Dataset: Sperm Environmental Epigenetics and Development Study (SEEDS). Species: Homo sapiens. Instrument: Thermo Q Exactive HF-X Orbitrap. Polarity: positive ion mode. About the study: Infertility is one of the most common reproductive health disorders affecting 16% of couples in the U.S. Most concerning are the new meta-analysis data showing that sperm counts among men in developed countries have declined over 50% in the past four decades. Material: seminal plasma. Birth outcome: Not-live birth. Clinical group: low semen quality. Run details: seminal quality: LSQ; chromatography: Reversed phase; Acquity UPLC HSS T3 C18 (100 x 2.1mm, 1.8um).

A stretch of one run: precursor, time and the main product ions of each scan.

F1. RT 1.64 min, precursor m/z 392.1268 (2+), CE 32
[392.1213,999]
[70.0652,622]
[87.0552,452]
[334.5963,393]
[383.6159,384]
[254.1247,360]
[116.0705,357]
[286.0874,355]
[277.5736,334]
[196.0602,326]
[152.0707,284]
[326.0759,281]
[383.1234,277]
[149.0226,235]
[308.0449,215]
[321.0994,211]
[335.0932,204]
[285.5839,200]

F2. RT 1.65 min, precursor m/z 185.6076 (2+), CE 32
[138.0550,999]
[126.0550,856]
[144.0656,594]
[168.0649,308]
[84.0445,184]
[98.0601,123]
[156.0775,107]
[96.0444,91]
[137.0789,68]
[127.0388,58]
[109.0289,55]
[97.0285,51]
[139.0841,49]
[60.0449,44]
[110.0715,41]
[74.0600,38]
[150.0538,32]
[124.0404,30]

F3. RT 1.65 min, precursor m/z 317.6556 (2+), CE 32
[136.0759,999]
[190.0974,834]
[300.1187,721]
[129.1023,410]
[84.0444,383]
[95.0604,305]
[236.1032,301]
[317.6562,265]
[110.0717,248]
[195.0886,212]
[282.1077,200]
[84.0809,191]
[220.1083,162]
[238.1178,151]
[138.1031,150]
[102.0550,142]
[70.0654,129]
[222.0882,127]

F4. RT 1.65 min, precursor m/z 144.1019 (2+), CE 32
[99.0441,999]
[98.0600,662]
[144.1023,385]
[130.9817,303]
[98.0966,262]
[127.0391,258]
[126.0552,229]
[71.0494,228]
[84.9598,189]
[84.0440,172]
[69.0335,172]
[109.0291,143]
[81.0329,125]
[70.0646,123]
[72.0437,100]
[83.0122,93]
[97.0275,88]
[101.0230,87]

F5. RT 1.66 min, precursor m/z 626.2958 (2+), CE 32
[604.3019,999]
[604.7979,492]
[110.0721,145]
[529.2155,84]
[112.0873,73]
[431.2710,64]
[595.7988,64]
[939.4778,58]
[568.3347,57]
[397.1519,55]
[196.0620,55]
[158.0935,53]
[101.0703,52]
[129.1022,47]
[116.0701,46]
[113.0708,45]
[824.4421,45]
[95.0590,44]

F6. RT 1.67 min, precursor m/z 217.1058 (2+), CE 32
[116.0707,999]
[74.0601,234]
[199.1073,94]
[84.0445,69]
[70.0652,56]
[286.1524,28]
[170.9134,19]
[114.0551,18]
[56.0497,15]
[155.0820,13]
[153.1031,12]
[181.0981,12]
[175.1191,12]

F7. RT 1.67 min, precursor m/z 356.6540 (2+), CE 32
[70.0653,999]
[116.0707,474]
[110.0715,219]
[88.0394,198]
[87.0553,194]
[228.1709,124]
[129.1385,103]
[112.0873,94]
[196.0605,82]
[70.0289,81]
[348.1414,78]
[112.1124,70]
[598.2372,67]
[98.0236,64]
[84.0806,58]
[339.6297,57]
[581.2059,56]
[255.1081,55]

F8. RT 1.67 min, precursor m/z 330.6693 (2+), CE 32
[129.1024,999]
[88.0394,576]
[84.0810,461]
[72.0806,456]
[87.0554,454]
[373.1725,452]
[209.0927,442]
[216.0991,299]
[70.0654,294]
[240.1371,270]
[239.1522,261]
[372.1889,254]
[116.0714,240]
[226.1197,239]
[172.0726,235]
[84.0445,211]
[390.2012,201]
[262.1380,197]

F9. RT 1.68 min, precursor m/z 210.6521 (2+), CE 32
[208.0970,999]
[112.1122,979]
[162.0915,430]
[156.0771,411]
[129.1389,362]
[85.0759,269]
[84.0807,236]
[165.0539,234]
[74.0601,230]
[229.0003,195]
[110.0716,179]
[136.0757,160]
[84.0444,146]
[56.0497,138]
[58.0654,132]
[202.1393,110]
[209.1010,103]
[319.1397,100]

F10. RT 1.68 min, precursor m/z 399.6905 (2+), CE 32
[399.6909,999]
[110.0715,998]
[156.0771,644]
[390.6848,487]
[84.0447,195]
[102.0545,172]
[183.1126,165]
[335.1674,162]
[391.1849,161]
[201.1226,113]
[72.0807,94]
[241.1282,92]
[615.3093,86]
[70.0650,81]
[156.1042,74]
[486.2603,73]
[643.3039,72]
[115.0856,68]

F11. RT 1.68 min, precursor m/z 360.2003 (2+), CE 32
[84.0809,999]
[360.2014,648]
[129.1024,593]
[86.0967,353]
[351.6859,204]
[106.0497,132]
[244.1287,114]
[226.1183,113]
[110.0706,85]
[293.6805,76]
[85.0841,76]
[198.1237,74]
[285.1697,70]
[84.0443,68]
[468.2399,62]
[355.1630,61]
[352.1804,57]
[113.0338,56]

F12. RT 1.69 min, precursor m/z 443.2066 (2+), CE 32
[443.2067,999]
[110.0714,848]
[434.2022,324]
[390.6851,186]
[376.6875,180]
[367.6829,159]
[434.7007,134]
[183.1130,120]
[643.3043,104]
[378.6839,92]
[201.1244,78]
[399.6889,75]
[102.0552,74]
[391.1863,72]
[425.1976,66]
[84.0445,66]
[615.3088,66]
[377.1842,57]

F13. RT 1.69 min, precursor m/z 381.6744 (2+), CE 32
[372.6690,999]
[136.0757,671]
[247.1076,388]
[110.0716,384]
[373.1706,325]
[84.0445,272]
[195.0883,267]
[102.0553,250]
[276.1556,188]
[84.0810,179]
[167.0931,168]
[129.1022,159]
[265.1198,134]
[148.0608,101]
[470.2334,100]
[202.0856,94]
[178.0599,94]
[363.6666,81]

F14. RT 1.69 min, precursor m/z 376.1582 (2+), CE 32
[376.1583,999]
[327.6327,139]
[110.0715,128]
[134.0271,85]
[70.0652,68]
[367.6425,56]
[195.0872,47]
[729.3243,46]
[386.2171,45]
[116.0709,37]
[328.1311,34]
[366.1001,34]
[87.0551,30]
[229.0937,21]
[196.0620,19]
[632.2759,18]
[368.1467,18]
[500.2211,18]

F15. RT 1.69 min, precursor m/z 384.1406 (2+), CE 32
[384.1407,999]
[375.1355,722]
[254.1246,497]
[284.0661,399]
[375.6333,300]
[267.0394,227]
[269.0964,224]
[70.0652,203]
[366.6234,154]
[195.0776,133]
[335.6133,124]
[326.6089,124]
[269.5904,124]
[268.0226,110]
[318.5962,99]
[251.0350,95]
[310.0839,88]
[327.1042,86]

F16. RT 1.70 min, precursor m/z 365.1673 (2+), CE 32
[70.0653,999]
[116.0708,694]
[87.0553,476]
[88.0393,205]
[501.2391,194]
[348.1402,169]
[98.0234,134]
[386.2107,128]
[70.0289,108]
[615.2688,104]
[184.0727,98]
[196.0613,96]
[112.0876,93]
[318.6224,93]
[291.1096,88]
[212.0663,83]
[581.1987,79]
[142.0620,70]

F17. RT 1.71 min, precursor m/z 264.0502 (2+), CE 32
[150.9816,999]
[168.9921,991]
[133.0497,790]
[113.0345,597]
[85.0284,498]
[115.0392,489]
[57.0338,437]
[223.0020,412]
[110.9755,387]
[281.0187,385]
[211.0031,340]
[187.0021,303]
[73.0286,302]
[395.0531,264]
[253.0137,242]
[208.0370,240]
[55.0181,235]
[97.0287,211]

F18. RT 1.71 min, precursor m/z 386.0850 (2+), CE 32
[264.0512,999]
[133.0497,606]
[395.0504,570]
[263.0090,545]
[113.0347,403]
[198.0294,285]
[208.0367,256]
[115.0392,251]
[150.9815,245]
[223.0027,217]
[168.9923,216]
[85.0285,201]
[57.0338,184]
[264.5516,175]
[211.0024,165]
[207.0347,135]
[283.0230,135]
[281.0194,135]

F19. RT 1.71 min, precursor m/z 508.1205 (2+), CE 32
[264.0507,999]
[395.0509,310]
[113.0346,248]
[133.0496,244]
[263.0091,223]
[264.5515,133]
[208.0366,112]
[223.0032,102]
[115.0392,96]
[198.0295,95]
[150.9818,79]
[168.9920,73]
[85.0284,67]
[527.0922,61]
[211.0031,60]
[283.0246,56]
[207.0352,52]
[386.0858,49]

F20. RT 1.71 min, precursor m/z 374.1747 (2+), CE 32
[374.1743,999]
[147.0766,985]
[136.0759,837]
[130.0502,645]
[129.1024,600]
[195.0880,469]
[84.0446,360]
[365.6617,345]
[110.0716,340]
[84.0809,339]
[101.0712,267]
[310.1403,252]
[148.0795,202]
[365.1694,190]
[316.6615,176]
[167.0930,175]
[252.5618,170]
[70.0288,162]

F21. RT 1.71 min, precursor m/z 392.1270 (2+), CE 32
[392.1253,999]
[70.0653,507]
[383.6151,491]
[87.0555,474]
[334.5931,457]
[286.0862,423]
[196.0604,387]
[254.1260,381]
[116.0705,348]
[277.5749,316]
[383.1184,288]
[326.0775,268]
[110.0719,231]
[308.0469,230]
[384.1179,213]
[320.6002,200]
[152.0722,199]
[343.6030,182]

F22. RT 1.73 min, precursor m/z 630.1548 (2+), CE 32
[264.0505,999]
[386.0854,283]
[395.0509,280]
[113.0346,247]
[133.0496,214]
[263.0089,153]
[264.5517,143]
[208.0361,99]
[320.0631,99]
[527.0894,91]
[413.0681,84]
[386.5844,80]
[198.0304,80]
[223.0027,72]
[115.0388,67]
[281.0178,62]
[207.0349,54]
[283.0233,50]

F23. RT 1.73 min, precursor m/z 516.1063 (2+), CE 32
[113.0346,999]
[278.9816,188]
[543.0659,166]
[411.0227,150]
[317.0082,125]
[238.9747,119]
[298.9961,74]
[245.0771,57]
[226.9736,54]
[133.0488,44]
[268.9877,32]
[110.0716,32]
[256.9834,30]
[544.0695,29]
[114.0380,25]
[240.9875,24]
[244.9848,24]
[401.0947,24]

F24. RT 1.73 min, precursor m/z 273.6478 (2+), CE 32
[129.1024,999]
[70.0289,861]
[84.0809,713]
[72.0809,636]
[258.1455,606]
[130.0862,561]
[226.1190,468]
[431.2625,439]
[147.1132,284]
[257.1603,265]
[101.0705,244]
[145.0611,227]
[210.1149,211]
[240.1348,182]
[157.0974,177]
[275.1729,170]
[173.0562,168]
[74.0235,157]

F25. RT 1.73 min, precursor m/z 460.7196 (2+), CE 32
[105.0658,999]
[216.1001,877]
[129.1029,862]
[705.3409,416]
[181.0611,406]
[240.1360,344]
[451.7112,299]
[130.0500,280]
[147.0764,279]
[84.0811,264]
[414.1244,250]
[84.0449,242]
[443.1962,232]
[346.2110,182]
[231.0992,181]
[452.2036,175]
[199.0721,167]
[213.0885,129]

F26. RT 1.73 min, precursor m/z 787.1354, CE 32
[278.9812,999]
[238.9752,701]
[317.0067,668]
[411.0244,631]
[298.9958,431]
[226.9751,357]
[543.0682,328]
[184.9654,291]
[268.9850,267]
[240.9913,177]
[244.9841,128]
[250.9708,119]
[256.9856,118]
[70.0290,105]
[202.9749,93]
[186.9693,70]
[253.9870,59]
[262.9774,55]

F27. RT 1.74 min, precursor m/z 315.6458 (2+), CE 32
[70.0653,999]
[116.0707,500]
[297.1167,448]
[279.1047,345]
[498.1940,325]
[497.2069,219]
[237.0951,186]
[233.1008,175]
[166.0584,164]
[251.1113,146]
[84.0446,129]
[383.1694,121]
[102.0550,102]
[165.0550,101]
[249.0955,100]
[298.1223,92]
[219.0188,88]
[226.6000,80]

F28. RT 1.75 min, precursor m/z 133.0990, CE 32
[87.1001,999]
[86.0964,270]
[70.0734,73]
[69.0701,27]
[111.0955,15]
[52.9949,13]

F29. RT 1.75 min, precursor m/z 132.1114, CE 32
[86.0965,999]
[69.0701,92]

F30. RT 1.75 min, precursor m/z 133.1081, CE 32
[87.1001,999]
[86.0965,257]
[70.0733,88]
[133.1051,34]
[69.0700,29]

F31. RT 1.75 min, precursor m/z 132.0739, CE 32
[86.0965,999]
[69.0700,88]
[87.1002,10]

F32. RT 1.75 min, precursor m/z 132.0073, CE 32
[86.0965,999]
[69.0700,99]

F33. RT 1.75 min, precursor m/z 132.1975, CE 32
[86.0965,999]
[69.0701,89]
[87.1002,40]

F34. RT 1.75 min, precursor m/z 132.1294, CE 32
[86.0965,999]
[69.0701,91]

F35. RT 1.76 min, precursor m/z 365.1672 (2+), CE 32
[243.5789,999]
[70.0652,780]
[221.0683,683]
[116.0707,575]
[87.0553,422]
[235.0657,222]
[88.0393,175]
[113.0347,139]
[348.1412,138]
[501.2357,137]
[98.0236,133]
[212.0635,118]
[615.2567,99]
[184.0720,89]
[386.2102,88]
[246.0742,78]
[327.1349,73]
[70.0291,70]

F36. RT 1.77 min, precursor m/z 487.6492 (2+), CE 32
[243.5790,999]
[244.0797,569]
[221.0682,436]
[457.1439,142]
[235.0645,134]
[113.0348,133]
[413.1516,77]
[486.1479,65]
[221.5704,51]
[84.0443,43]
[132.1025,41]
[226.0661,35]
[221.0213,33]
[267.0590,32]
[172.5606,31]
[243.5212,31]
[328.0786,30]
[458.1411,28]

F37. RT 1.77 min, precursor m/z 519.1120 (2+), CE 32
[267.0585,999]
[395.0510,374]
[527.0977,308]
[263.0092,143]
[545.0939,128]
[519.1093,127]
[168.9932,105]
[396.0535,80]
[281.0177,78]
[301.0312,76]
[407.0784,74]
[187.0042,68]
[964.5467,67]
[211.0010,61]
[110.0715,59]
[111.8009,58]
[514.1522,57]
[128.6634,52]

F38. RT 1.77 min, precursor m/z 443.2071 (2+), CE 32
[110.0714,999]
[443.2077,825]
[434.2007,271]
[390.6867,187]
[132.1022,160]
[376.6891,160]
[367.6827,158]
[434.7024,145]
[183.1133,143]
[643.3085,111]
[201.1229,99]
[102.0549,88]
[84.0446,87]
[391.1864,86]
[615.3088,76]
[377.1890,75]
[72.0804,72]
[399.6949,68]

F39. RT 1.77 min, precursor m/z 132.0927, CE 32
[86.0965,999]
[69.0700,94]
[87.0994,11]

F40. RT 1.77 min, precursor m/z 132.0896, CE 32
[86.0965,999]
[69.0700,92]

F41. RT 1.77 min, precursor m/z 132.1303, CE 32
[86.0965,999]
[69.0701,90]
[87.1002,20]

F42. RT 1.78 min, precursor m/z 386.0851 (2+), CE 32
[264.0509,999]
[133.0496,593]
[395.0513,570]
[263.0090,412]
[113.0348,403]
[115.0391,282]
[208.0370,275]
[198.0294,223]
[281.0191,210]
[85.0286,205]
[168.9923,200]
[57.0337,169]
[264.5510,150]
[223.0031,145]
[207.0352,141]
[187.0028,128]
[301.0355,124]
[73.0285,112]

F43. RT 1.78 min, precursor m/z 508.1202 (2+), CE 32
[264.0507,999]
[395.0512,295]
[113.0346,282]
[133.0498,251]
[478.1217,223]
[263.0089,178]
[264.5530,132]
[198.0301,108]
[115.0387,97]
[208.0362,86]
[281.0168,77]
[207.0364,76]
[85.0287,70]
[391.0865,70]
[413.0624,69]
[223.0045,61]
[168.9923,60]
[527.0896,59]

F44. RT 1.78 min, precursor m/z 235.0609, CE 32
[235.0609,999]
[193.0139,21]
[175.0033,12]
[60.0446,11]
[70.0651,11]
[218.0854,11]
[148.0789,10]
[131.0530,9]
[200.0771,8]
[147.0766,6]
[130.0501,6]

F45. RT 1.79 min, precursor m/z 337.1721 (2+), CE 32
[337.1764,999]
[319.1621,213]
[114.1040,151]
[70.0653,134]
[203.1497,86]
[247.1433,85]
[84.0444,81]
[258.1451,68]
[129.1024,67]
[72.0805,65]
[173.1403,65]
[112.0879,63]
[247.0808,48]
[198.1136,48]
[257.1646,46]
[147.1145,44]
[60.0562,44]
[158.0936,40]

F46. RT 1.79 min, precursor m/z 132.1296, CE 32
[86.0965,999]
[69.0701,93]
[87.0999,29]

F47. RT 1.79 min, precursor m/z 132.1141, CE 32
[86.0965,999]
[69.0701,84]
[87.0999,36]

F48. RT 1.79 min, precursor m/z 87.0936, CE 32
[70.0734,999]
[69.0698,113]
[58.0604,109]
[57.0576,66]
[59.0686,44]
[54.0059,34]
[68.0577,26]
[56.0494,22]
[72.0759,21]

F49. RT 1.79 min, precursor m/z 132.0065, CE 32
[86.0965,999]
[69.0702,89]

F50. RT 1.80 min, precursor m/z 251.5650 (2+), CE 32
[229.0552,999]
[155.0430,912]
[102.0551,701]
[84.0445,486]
[88.0395,330]
[328.0586,296]
[220.0489,230]
[229.5556,212]
[59.0370,165]
[205.0438,157]
[194.0524,127]
[85.0291,120]
[356.0591,119]
[72.0809,115]
[369.0845,115]
[70.0288,107]
[228.5601,103]
[267.0428,101]

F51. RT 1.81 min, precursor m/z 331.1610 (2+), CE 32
[129.1022,999]
[72.0809,763]
[88.0393,494]
[373.1742,394]
[211.1055,334]
[169.0587,317]
[240.1346,302]
[226.1190,278]
[84.0810,253]
[239.1524,245]
[262.1411,240]
[372.1870,230]
[390.1970,199]
[151.0482,180]
[209.0941,165]
[145.0612,150]
[173.0558,133]
[127.0511,129]

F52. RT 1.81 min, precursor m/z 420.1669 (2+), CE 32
[156.0770,999]
[292.1652,992]
[112.1121,648]
[110.0716,637]
[129.1389,621]
[213.2071,333]
[85.0762,325]
[176.0654,238]
[88.0389,169]
[527.2207,119]
[208.0969,115]
[267.1099,113]
[101.0705,101]
[368.1361,100]
[395.1667,99]
[157.0603,94]
[237.1218,92]
[359.6250,90]

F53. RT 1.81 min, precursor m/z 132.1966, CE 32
[86.0965,999]
[69.0699,100]
[87.0999,50]

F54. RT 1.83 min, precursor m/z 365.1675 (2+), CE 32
[70.0653,999]
[116.0707,676]
[87.0554,504]
[243.5799,297]
[221.0674,224]
[88.0395,224]
[501.2396,197]
[348.1428,168]
[98.0240,129]
[615.2639,122]
[386.2132,116]
[184.0710,116]
[212.0653,115]
[318.6245,103]
[196.0597,89]
[339.6311,88]
[291.1091,83]
[581.2021,83]

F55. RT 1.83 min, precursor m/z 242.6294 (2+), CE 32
[173.1286,999]
[110.0714,616]
[156.0770,564]
[86.0965,486]
[60.0447,386]
[249.0984,363]
[267.1089,349]
[221.0677,222]
[248.1153,209]
[266.1253,188]
[104.1071,171]
[220.1192,151]
[221.1059,145]
[225.0910,127]
[128.1073,95]
[87.0553,87]
[183.9118,74]
[196.0575,65]

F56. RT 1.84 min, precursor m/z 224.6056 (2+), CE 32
[227.0415,999]
[206.1026,257]
[228.0223,177]
[229.0052,129]
[208.0312,123]
[187.1080,114]
[207.0327,88]
[188.0908,83]
[84.0445,80]
[209.0320,63]
[210.0118,59]
[86.0602,54]
[215.1025,39]
[128.0712,38]
[130.0500,35]
[116.0708,31]
[158.0816,27]
[226.1231,25]

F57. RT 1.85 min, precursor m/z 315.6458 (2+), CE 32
[196.0948,999]
[70.0653,979]
[116.0706,446]
[498.1981,307]
[497.2106,222]
[143.0318,220]
[84.0446,161]
[298.1266,156]
[383.1681,131]
[112.0874,83]
[102.0548,79]
[226.5984,72]
[249.6003,65]
[297.1158,63]
[499.1982,58]
[426.2097,57]
[279.1050,56]
[110.0707,54]

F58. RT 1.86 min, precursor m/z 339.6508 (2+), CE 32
[129.1025,999]
[128.0342,735]
[245.1184,474]
[316.6496,392]
[82.0286,386]
[378.1964,354]
[84.0810,337]
[84.0446,334]
[236.1132,259]
[507.2461,236]
[106.0496,220]
[216.1338,205]
[254.1243,204]
[243.5776,190]
[102.0546,151]
[221.0675,150]
[60.0446,143]
[489.2355,129]

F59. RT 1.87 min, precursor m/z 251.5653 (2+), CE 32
[155.0432,999]
[229.0550,592]
[102.0556,467]
[84.0445,283]
[88.0392,181]
[328.0587,163]
[70.0651,135]
[326.0494,94]
[216.0868,92]
[220.0506,90]
[228.5620,88]
[234.0343,88]
[59.0370,81]
[70.0285,79]
[72.0810,78]
[234.0930,78]
[187.1094,73]
[130.9822,72]

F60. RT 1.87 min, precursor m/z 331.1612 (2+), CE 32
[72.0809,999]
[129.1024,776]
[211.1066,461]
[88.0392,444]
[171.1493,432]
[373.1705,387]
[199.1441,332]
[240.1340,304]
[226.1198,267]
[372.1888,246]
[169.0592,243]
[133.0612,242]
[84.0809,236]
[390.1946,233]
[239.1512,224]
[262.1406,205]
[151.0476,187]
[209.0927,179]

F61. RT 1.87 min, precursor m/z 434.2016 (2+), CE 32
[434.2021,999]
[129.1024,594]
[110.0715,567]
[84.0808,199]
[425.1969,196]
[360.6746,131]
[425.6914,129]
[240.1356,127]
[84.0445,124]
[383.6759,113]
[257.1263,110]
[239.1141,108]
[355.1605,107]
[374.6728,76]
[222.1238,69]
[352.1632,66]
[221.1033,62]
[375.1686,57]

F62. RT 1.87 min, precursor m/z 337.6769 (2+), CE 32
[258.1451,999]
[84.0445,910]
[129.1024,803]
[147.1130,549]
[72.0809,499]
[319.1585,392]
[84.0808,391]
[130.0853,386]
[275.1718,331]
[102.0551,331]
[431.2626,326]
[101.0707,283]
[257.1612,277]
[226.0774,260]
[181.0618,250]
[218.0775,244]
[114.1041,212]
[240.1356,211]

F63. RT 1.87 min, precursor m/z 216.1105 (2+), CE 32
[156.0769,999]
[110.0715,921]
[206.0704,679]
[136.0753,637]
[84.9598,618]
[86.0964,448]
[234.0653,342]
[189.0435,287]
[224.0806,210]
[188.0585,206]
[221.1031,204]
[132.1021,184]
[171.0330,177]
[230.1399,158]
[170.0489,153]
[95.0609,131]
[56.9650,129]
[173.9848,119]

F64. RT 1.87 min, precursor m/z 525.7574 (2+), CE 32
[525.7582,999]
[110.0715,207]
[431.2726,130]
[84.0445,118]
[101.0711,110]
[568.3310,76]
[517.2473,70]
[129.1021,66]
[355.1234,59]
[84.0809,56]
[481.2371,55]
[227.0664,52]
[404.2163,46]
[284.6701,36]
[412.7306,35]
[481.7331,35]
[221.1023,34]
[129.0673,32]

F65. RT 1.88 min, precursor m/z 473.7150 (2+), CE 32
[133.0611,999]
[129.1022,809]
[703.3354,737]
[244.0919,665]
[88.0392,569]
[419.1591,485]
[445.2452,423]
[389.1520,409]
[132.1015,379]
[456.1954,290]
[227.0671,262]
[84.0807,259]
[456.6969,248]
[186.1234,230]
[437.1758,203]
[704.3394,199]
[261.1574,192]
[226.0838,188]

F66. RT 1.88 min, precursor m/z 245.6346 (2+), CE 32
[113.0346,999]
[126.0532,904]
[227.0716,437]
[200.1292,402]
[186.1126,263]
[143.0318,251]
[86.0965,217]
[104.1069,199]
[140.1077,196]
[182.1171,188]
[84.0441,149]
[228.1227,115]
[70.0651,111]
[112.0868,74]
[228.0757,73]
[186.0773,71]
[84.0800,70]
[168.0645,64]

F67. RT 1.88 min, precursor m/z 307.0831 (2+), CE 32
[130.0500,999]
[86.0964,927]
[84.0446,804]
[231.0427,360]
[177.0325,288]
[355.0769,246]
[136.0753,196]
[70.0653,174]
[76.0392,163]
[235.0199,163]
[275.5683,135]
[243.0444,128]
[179.0475,111]
[289.1543,97]
[267.0564,94]
[298.5711,89]
[162.0203,86]
[110.0706,82]

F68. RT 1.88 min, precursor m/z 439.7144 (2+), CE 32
[311.1329,999]
[327.1475,934]
[394.1696,817]
[265.1255,781]
[212.0636,722]
[422.1742,627]
[193.0821,596]
[106.0502,589]
[86.0961,529]
[84.0444,478]
[129.1020,319]
[101.0707,291]
[164.0820,275]
[72.0806,274]
[84.0807,258]
[430.7050,229]
[413.6881,213]
[378.1853,209]

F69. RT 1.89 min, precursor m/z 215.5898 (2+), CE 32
[206.0700,999]
[84.9598,938]
[234.0655,506]
[189.0440,442]
[156.0767,343]
[224.0806,318]
[86.0964,314]
[110.0721,306]
[188.0599,286]
[171.0333,242]
[170.0495,222]
[136.0755,220]
[56.9651,192]
[132.1015,171]
[153.0231,98]
[173.9865,90]
[140.0381,80]
[142.0541,71]

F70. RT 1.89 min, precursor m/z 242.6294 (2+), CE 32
[110.0716,999]
[104.1071,698]
[173.1286,465]
[225.0900,362]
[86.0966,352]
[156.0762,302]
[166.0728,286]
[198.0892,199]
[60.0446,183]
[195.0783,169]
[267.1112,142]
[196.0604,139]
[249.1011,138]
[84.0812,118]
[266.1280,102]
[183.9142,102]
[248.1136,100]
[128.1076,97]

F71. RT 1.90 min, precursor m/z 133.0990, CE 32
[87.1002,999]
[86.0964,247]

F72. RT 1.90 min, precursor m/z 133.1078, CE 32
[87.1001,999]
[86.0965,223]
[133.1061,48]

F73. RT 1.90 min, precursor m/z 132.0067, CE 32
[86.0965,999]

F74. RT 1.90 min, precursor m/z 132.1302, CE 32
[86.0965,999]
[87.1004,29]
